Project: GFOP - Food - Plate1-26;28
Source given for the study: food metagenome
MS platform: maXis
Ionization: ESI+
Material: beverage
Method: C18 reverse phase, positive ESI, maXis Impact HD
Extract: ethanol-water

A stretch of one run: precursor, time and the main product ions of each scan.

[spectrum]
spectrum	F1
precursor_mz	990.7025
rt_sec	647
m/z (Th)	I(rel)
307.2630	100
308.2666	25
263.2360	13
133.0864	12
245.2273	8
177.1117	8
309.2778	7
195.1231	6
239.1499	5
89.0609	4

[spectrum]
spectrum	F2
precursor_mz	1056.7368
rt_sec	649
m/z (Th)	I(rel)
307.2634	100
308.2669	23
133.0867	17
263.2378	16
177.1131	9
195.1235	9
239.1477	8
245.2260	7
89.0608	7
283.1762	7

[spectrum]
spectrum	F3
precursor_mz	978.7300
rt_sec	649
m/z (Th)	I(rel)
307.2633	100
308.2668	24
263.2367	15
133.0864	10
976.3472	10
245.2264	9
976.0087	8
975.6752	7
976.6787	7
309.2726	5

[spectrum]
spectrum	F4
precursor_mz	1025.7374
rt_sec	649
m/z (Th)	I(rel)
307.2635	100
308.2667	23
133.0865	18
1024.2338	13
263.2366	13
1023.7310	11
177.1123	9
245.2273	8
1025.7415	8
239.1495	6

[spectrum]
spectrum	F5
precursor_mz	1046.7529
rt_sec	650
m/z (Th)	I(rel)
307.2635	100
1046.7512	22
308.2661	22
133.0864	14
263.2376	12
245.2260	10
239.1485	8
177.1119	8
283.1750	7
309.2729	6

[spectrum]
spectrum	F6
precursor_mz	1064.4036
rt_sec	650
m/z (Th)	I(rel)
307.2634	100
308.2661	18
133.0866	16
1064.3986	14
263.2368	13
245.2262	10
177.1127	8
309.2749	7
239.1472	7
195.1234	6

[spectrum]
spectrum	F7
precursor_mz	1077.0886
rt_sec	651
m/z (Th)	I(rel)
307.2632	100
308.2665	23
133.0854	15
263.2367	12
177.1116	8
239.1495	7
309.2761	7
245.2258	6
283.1737	6
195.1209	5

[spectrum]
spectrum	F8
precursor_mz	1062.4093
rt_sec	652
m/z (Th)	I(rel)
307.2631	100
308.2664	21
263.2374	15
133.0853	14
245.2269	9
283.1754	9
177.1121	7
89.0610	7
309.2758	7
239.1467	6

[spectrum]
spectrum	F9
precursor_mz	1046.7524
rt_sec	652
m/z (Th)	I(rel)
307.2627	100
1046.7504	22
308.2666	21
263.2380	15
133.0865	15
245.2261	10
177.1120	8
239.1490	8
195.1223	7
309.2746	7

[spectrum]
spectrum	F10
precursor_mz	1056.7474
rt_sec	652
m/z (Th)	I(rel)
307.2632	100
308.2666	22
133.0861	18
263.2373	12
177.1120	9
239.1476	9
195.1219	8
283.1769	8
245.2273	7
309.2753	5

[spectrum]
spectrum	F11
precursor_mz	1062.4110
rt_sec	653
m/z (Th)	I(rel)
307.2635	100
308.2659	20
133.0865	18
263.2361	15
245.2276	7
239.1481	7
283.1755	6
177.1121	6
89.0609	6
309.2775	5

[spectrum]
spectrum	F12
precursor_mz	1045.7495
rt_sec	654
m/z (Th)	I(rel)
307.2635	100
308.2667	23
133.0858	15
263.2376	15
1045.7423	11
177.1121	7
239.1498	7
283.1747	7
309.2730	7
245.2252	6
